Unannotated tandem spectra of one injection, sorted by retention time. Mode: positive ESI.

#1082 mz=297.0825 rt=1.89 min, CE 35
(283.0312,100)
(267.0000,81)
(281.0525,79)
(73.0473,70)
(91.0576,32)
(265.0208,24)
(225.0437,23)
(170.7942,11)
(287.9927,9)

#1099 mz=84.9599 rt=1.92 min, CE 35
(74.3362,100)
(51.1945,88)
(68.4880,84)
(67.8166,82)
(57.0460,81)
(50.1758,76)
(62.9352,72)

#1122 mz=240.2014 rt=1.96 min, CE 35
(173.5343,100)
(130.4050,36)
(92.5175,32)
(54.1160,32)
(72.5654,31)
(61.5220,31)
(188.3542,31)
(112.6428,31)
(80.8315,29)
(59.1527,29)
(61.0723,29)
(65.1416,27)
(63.1329,26)

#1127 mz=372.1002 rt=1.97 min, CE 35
(91.0578,100)
(73.0472,97)
(356.0715,71)
(286.0106,69)
(285.0107,46)
(269.9788,21)
(268.9792,15)
(92.0571,13)
(74.0468,12)
(92.0609,9)
(74.0506,9)
(355.0715,9)
(300.0629,6)
(268.0000,6)
(61.0106,5)
(299.0626,4)
(304.0214,4)
(167.0561,3)
(287.0076,3)
(267.0003,3)
(149.0452,3)
(62.9898,3)
(368.6728,2)
(75.0263,2)
(79.0211,2)

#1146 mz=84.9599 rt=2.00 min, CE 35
(67.0545,100)
(73.1024,82)
(56.9650,72)
(57.0400,67)

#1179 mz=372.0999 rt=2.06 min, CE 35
(73.0472,100)
(91.0578,89)
(286.0107,60)
(356.0717,59)
(285.0107,40)
(269.9788,17)
(74.0468,16)
(268.9792,14)
(92.0571,13)
(92.0608,9)
(74.0504,9)
(355.0719,8)
(300.0639,7)
(75.0262,5)
(284.0316,4)
(267.9999,4)
(266.9995,3)
(299.0636,3)
(340.0396,3)
(167.0555,3)
(151.0244,2)
(62.9898,2)
(357.0675,2)
(149.0451,2)
(111.0443,2)

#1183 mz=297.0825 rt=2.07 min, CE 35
(267.0000,100)
(283.0312,88)
(281.0524,73)
(73.0472,65)
(91.0576,22)
(225.0430,17)
(265.0212,14)
(209.0120,11)
(273.2914,10)
(122.9442,10)

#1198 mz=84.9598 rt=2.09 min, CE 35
(67.0544,100)
(53.4030,79)
(66.5833,78)
(82.5021,76)
(83.3556,75)
(75.0777,74)

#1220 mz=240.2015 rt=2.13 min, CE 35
(80.6139,100)
(118.9723,100)
(64.4809,99)
(65.8913,99)
(65.9004,97)
(153.4924,94)
(68.8011,89)

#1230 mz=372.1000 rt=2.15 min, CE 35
(73.0472,100)
(91.0578,92)
(286.0106,68)
(356.0716,62)
(285.0109,38)
(269.9793,19)
(268.9792,16)
(74.0467,15)
(92.0571,14)
(355.0712,11)
(74.0505,10)
(92.0608,10)
(300.0634,6)
(268.0000,5)
(299.0626,4)
(75.0261,4)
(61.0105,4)
(284.0320,3)
(303.0207,3)
(149.0451,2)
(151.0239,2)
(167.0554,2)
(304.0218,2)
(62.9899,2)
(93.0369,2)
(129.0551,2)

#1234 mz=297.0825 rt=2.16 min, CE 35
(283.0311,100)
(266.9998,100)
(73.0472,69)
(281.0524,64)
(91.0579,42)
(179.0137,37)
(261.0191,32)
(133.0079,29)
(196.9736,22)
(225.0439,21)
(151.0185,18)
(279.0308,13)
(215.0138,9)
(294.3592,9)
(206.7556,8)
(251.8114,8)
(63.0088,8)
(68.0993,7)
(52.9354,7)

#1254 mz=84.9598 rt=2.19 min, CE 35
(71.6350,100)
(75.4136,98)
(67.0545,97)
(51.6474,97)
(68.7554,94)

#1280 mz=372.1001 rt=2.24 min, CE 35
(73.0472,100)
(91.0578,89)
(286.0107,61)
(356.0718,57)
(285.0106,38)
(269.9792,21)
(74.0468,17)
(92.0572,14)
(268.9791,13)
(74.0505,10)
(355.0710,9)
(92.0610,7)
(300.0634,7)
(268.0005,6)
(61.0106,5)
(284.0311,4)
(299.0620,3)
(75.0264,3)
(304.0229,2)
(62.9899,2)
(169.0358,2)
(340.0392,2)
(167.0558,2)

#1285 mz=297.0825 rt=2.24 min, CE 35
(283.0314,100)
(267.0001,95)
(281.0518,82)
(73.0472,78)
(91.0575,43)
(179.0136,39)
(265.0206,26)
(261.0202,20)
(225.0434,19)
(196.9739,17)
(133.0077,14)
(227.0220,11)
(209.0116,11)
(213.8468,11)
(59.0121,10)
(69.9566,10)
(236.8385,10)
(101.0793,10)
(128.9094,9)

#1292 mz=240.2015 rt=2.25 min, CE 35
(53.3646,100)
(75.3686,99)
(90.7074,98)
(214.0912,96)
(95.6284,95)
(100.1648,95)
(151.2764,93)
(58.8072,91)
(76.5698,89)
(135.7906,88)
(120.7782,88)
(61.9719,87)
(68.5257,86)
(91.1127,84)

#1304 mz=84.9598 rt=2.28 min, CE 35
(56.9649,100)
(54.7094,87)
(50.6937,81)

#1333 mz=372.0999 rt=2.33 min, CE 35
(73.0472,100)
(91.0578,90)
(356.0717,70)
(286.0107,69)
(285.0107,42)
(269.9792,19)
(74.0468,15)
(268.9793,14)
(92.0571,13)
(74.0505,10)
(355.0705,9)
(92.0608,8)
(267.9996,5)
(299.0630,4)
(300.0627,4)
(61.0105,4)
(75.0262,4)
(267.0002,3)
(284.0307,3)
(93.0369,3)
(167.0561,3)
(287.0087,2)
(149.0452,2)
(304.0217,2)
(340.0419,2)
(283.0313,2)

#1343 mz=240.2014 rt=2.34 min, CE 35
(126.0854,100)
(50.0741,86)
(164.1999,78)
(120.1177,78)

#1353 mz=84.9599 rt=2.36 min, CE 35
(67.0545,100)
(58.3070,85)
(59.0595,76)
(56.9919,75)
(74.6595,69)
(55.2779,66)
(50.1124,66)
(73.6095,65)
(76.8634,64)

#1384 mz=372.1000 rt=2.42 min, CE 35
(73.0472,100)
(91.0578,88)
(356.0719,79)
(286.0107,71)
(285.0107,44)
(269.9796,21)
(268.9792,16)
(74.0468,14)
(92.0571,13)
(92.0609,11)
(74.0506,9)
(300.0627,7)
(355.0711,7)
(61.0106,6)
(268.0003,4)
(75.0264,4)
(284.0316,3)
(304.0216,3)
(299.0624,3)
(62.9899,3)
(266.9997,3)
(149.0451,3)
(167.0558,2)
(303.0215,2)
(287.0094,2)

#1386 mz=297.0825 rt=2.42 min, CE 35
(283.0315,100)
(281.0520,91)
(267.0003,80)
(73.0472,58)
(91.0579,48)
(225.0431,23)
(265.0207,17)
(58.9519,9)
(145.1203,9)
(246.3069,9)
(118.1120,8)
(179.9590,8)

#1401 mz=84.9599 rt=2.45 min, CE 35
(67.9613,100)
(57.3975,92)
(60.6943,88)
(54.8325,88)

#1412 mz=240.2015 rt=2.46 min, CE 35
(150.0002,100)
(149.9843,99)
(150.0081,74)
(84.0262,64)
(98.1050,63)
(93.0080,57)
(152.2013,57)
(240.2016,56)

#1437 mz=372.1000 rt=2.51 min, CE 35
(73.0473,100)
(91.0579,97)
(286.0109,78)
(356.0720,75)
(285.0108,47)
(269.9794,25)
(74.0468,17)
(92.0571,17)
(268.9798,14)
(355.0716,11)
(92.0609,10)
(74.0506,7)
(300.0625,6)
(268.0008,4)
(284.0312,4)
(266.9996,4)
(149.0450,4)
(61.0106,3)
(304.0208,3)
(167.0556,2)
(75.0262,2)
(287.0081,2)

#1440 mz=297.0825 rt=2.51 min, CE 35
(283.0316,100)
(281.0523,92)
(267.0001,85)
(73.0473,59)
(91.0577,34)
(265.0212,25)
(225.0434,18)
(227.0225,13)
(82.0345,11)
(139.0835,10)
(157.9301,10)
(100.8890,9)
(67.0483,9)
(56.0447,9)
(114.0076,9)
(68.8786,9)
(72.9860,8)
(288.9232,8)

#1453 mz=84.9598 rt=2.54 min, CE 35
(57.1367,100)
(67.0544,98)
(54.1209,91)
(52.4491,89)
(71.2724,88)
(51.3202,80)
(68.0222,78)

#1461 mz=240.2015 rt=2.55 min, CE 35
(55.8524,100)
(107.9799,99)
(210.6404,98)
(197.9740,97)
(139.5286,93)
(116.7704,85)
(65.9063,83)
(103.5469,83)
(64.4295,82)
(91.6396,81)
(53.6624,81)
(209.4879,80)

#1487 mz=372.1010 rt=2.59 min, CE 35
(73.0472,100)
(91.0578,80)
(356.0717,62)
(286.0107,53)
(285.0107,35)
(269.9790,22)
(268.9793,15)
(92.0572,15)
(74.0468,15)
(74.0505,11)
(355.0707,7)
(92.0610,6)
(300.0627,6)
(61.0106,5)
(167.0558,4)
(267.9991,4)
(266.9996,3)
(75.0262,3)
(299.0621,3)
(284.0323,3)
(283.0318,2)
(93.0366,2)
(111.0443,2)

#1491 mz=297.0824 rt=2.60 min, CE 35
(267.0001,100)
(283.0312,99)
(73.0472,67)
(281.0522,64)
(91.0576,36)
(225.0435,21)
(265.0207,14)
(227.0231,11)
(85.0135,9)
(209.0121,9)
(212.0019,9)
(72.9787,9)
(76.8782,8)
(58.0282,8)

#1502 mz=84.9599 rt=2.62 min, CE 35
(81.9991,100)
(61.0962,91)
(67.8453,79)
(74.1334,77)
(50.4551,75)
(68.4837,68)

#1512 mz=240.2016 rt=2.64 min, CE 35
(104.9453,100)
(199.0609,99)
(185.7892,95)
(50.0146,89)
(108.0479,83)
(51.8944,79)

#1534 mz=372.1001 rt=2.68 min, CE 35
(73.0472,100)
(91.0578,89)
(286.0108,71)
(356.0717,66)
(285.0107,45)
(269.9789,20)
(74.0468,16)
(92.0572,15)
(268.9790,13)
(92.0609,10)
(355.0708,9)
(74.0505,8)
(300.0631,7)
(61.0106,5)
(268.0000,4)
(149.0453,4)
(75.0262,3)
(357.0695,3)
(167.0560,3)
(267.0001,3)
(299.0623,2)
(282.0518,2)
(62.9899,2)

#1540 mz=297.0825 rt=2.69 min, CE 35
(281.0521,100)
(283.0316,92)
(267.0000,89)
(73.0472,76)
(91.0578,54)
(225.0437,22)
(209.0113,11)
(118.9420,10)
(66.0554,8)

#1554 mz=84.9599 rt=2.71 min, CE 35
(53.1308,100)
(72.1118,94)
(72.5714,94)
(80.8830,86)
(76.2739,84)
(53.5922,84)

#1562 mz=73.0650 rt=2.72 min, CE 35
(55.0545,100)
(73.0651,46)

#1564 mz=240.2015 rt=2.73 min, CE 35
(173.5364,100)
(219.7831,61)
(148.5320,55)
(115.6768,51)
(185.7657,50)
(55.3586,47)
(192.6369,44)
(65.4178,43)
(75.8443,43)
(74.8586,39)

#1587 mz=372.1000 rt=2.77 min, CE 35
(73.0472,100)
(91.0578,90)
(356.0717,78)
(286.0107,66)
(285.0109,40)
(269.9793,21)
(268.9791,19)
(92.0570,13)
(74.0464,13)
(74.0505,10)
(92.0607,9)
(355.0711,8)
(300.0626,6)
(267.9999,5)
(284.0314,5)
(149.0452,4)
(75.0261,4)
(61.0105,4)
(304.0216,3)
(357.0694,3)
(266.9989,3)
(92.0639,2)
(299.0618,2)

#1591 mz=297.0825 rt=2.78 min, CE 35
(283.0311,100)
(281.0520,87)
(266.9995,87)
(73.0472,63)
(91.0575,30)
(225.0436,18)
(265.0200,12)
(290.1891,10)

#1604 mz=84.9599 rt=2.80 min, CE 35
(67.0545,100)
(52.1007,71)
(72.8931,70)
(68.8740,69)
(68.3208,69)
(55.3608,69)
(65.6607,67)

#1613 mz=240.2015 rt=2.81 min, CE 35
(159.9600,100)
(104.1187,94)
(50.0400,93)
(69.9130,92)
(163.8751,83)

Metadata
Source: Vibrio cholerae
Mass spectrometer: Thermo Fusion Orbitrap
This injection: method: rp pos; strain: N16961 background; material: bacterial cells; sample source: Bacterial origin; factor: mutanat
Title: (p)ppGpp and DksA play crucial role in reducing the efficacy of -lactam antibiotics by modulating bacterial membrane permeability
